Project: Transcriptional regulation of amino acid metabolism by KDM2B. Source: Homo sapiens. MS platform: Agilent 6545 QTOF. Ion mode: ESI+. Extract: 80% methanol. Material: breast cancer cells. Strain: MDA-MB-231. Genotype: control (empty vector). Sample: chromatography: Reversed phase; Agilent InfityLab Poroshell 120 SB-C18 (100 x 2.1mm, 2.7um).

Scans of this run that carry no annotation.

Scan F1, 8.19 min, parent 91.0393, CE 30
**Abundant [20-100%]** 59.0308; 72.0816
**Less abundant [5-20%]** 70.0661; 73.0460; 77.0415
**Low abundance [0-5%]** 86.9534

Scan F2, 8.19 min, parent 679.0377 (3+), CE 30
**Abundant [20-100%]** 183.1494; 217.1186; 667.3287; 778.3798; 794.9313
**Less abundant [5-20%]** 186.1237; 211.1451; 630.3984; 847.4131; 865.4302

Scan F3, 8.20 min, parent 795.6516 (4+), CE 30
**Abundant [20-100%]** 696.0315; 696.3624; 696.6931; 912.1293
**Less abundant [5-20%]** 697.0281; 786.7261; 878.4453; 878.7911; 912.8074; 946.1546

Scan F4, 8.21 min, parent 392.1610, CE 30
**Abundant [20-100%]** 374.1526; 392.1651
**Less abundant [5-20%]** 149.0230; 263.0471; 375.1573
**Low abundance [0-5%]** 57.0708

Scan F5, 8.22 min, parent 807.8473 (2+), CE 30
**Abundant [20-100%]** 129.1025; 136.0763; 159.0908; 311.1220; 510.2138; 510.7155; 589.2610
**Less abundant [5-20%]** 403.1676; 514.1741; 1019.4382

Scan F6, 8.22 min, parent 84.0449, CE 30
**Abundant [20-100%]** 84.0453
**Less abundant [5-20%]** 55.0552; 56.0506
**Low abundance [0-5%]** 67.0551; 71.9524

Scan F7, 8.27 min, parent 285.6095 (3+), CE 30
**Abundant [20-100%]** 140.1437; 464.4176
**Less abundant [5-20%]** 141.1469; 165.0906; 251.1283; 269.1412; 302.2793; 371.8505; 576.5439; 603.5601

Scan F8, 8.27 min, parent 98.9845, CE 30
**Abundant [20-100%]** 98.9844
**Low abundance [0-5%]** 55.0551; 58.0529; 70.0661; 71.0498; 81.0706; 82.0296; 83.0861

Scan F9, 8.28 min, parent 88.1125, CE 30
**Abundant [20-100%]** 70.0661
**Less abundant [5-20%]** 72.9987
**Low abundance [0-5%]** 56.0505; 68.0503; 69.0706; 71.0691

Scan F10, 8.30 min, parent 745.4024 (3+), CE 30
**Abundant [20-100%]** 183.1498; 200.1038; 201.0878; 218.1135; 358.2136; 754.4167; 778.3757; 794.9283; 803.4338; 865.4277

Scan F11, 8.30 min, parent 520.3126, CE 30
**Abundant [20-100%]** 115.0564; 159.0830
**Less abundant [5-20%]** 89.0603; 114.0598; 133.0673; 158.0869; 203.1092
**Low abundance [0-5%]** 73.0656; 103.0569; 110.0718

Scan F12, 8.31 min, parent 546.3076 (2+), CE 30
**Abundant [20-100%]** 86.0969; 129.1023; 157.1335; 185.1281
**Less abundant [5-20%]** 136.0759; 204.1340; 244.0930; 315.1319; 478.1956; 794.4062
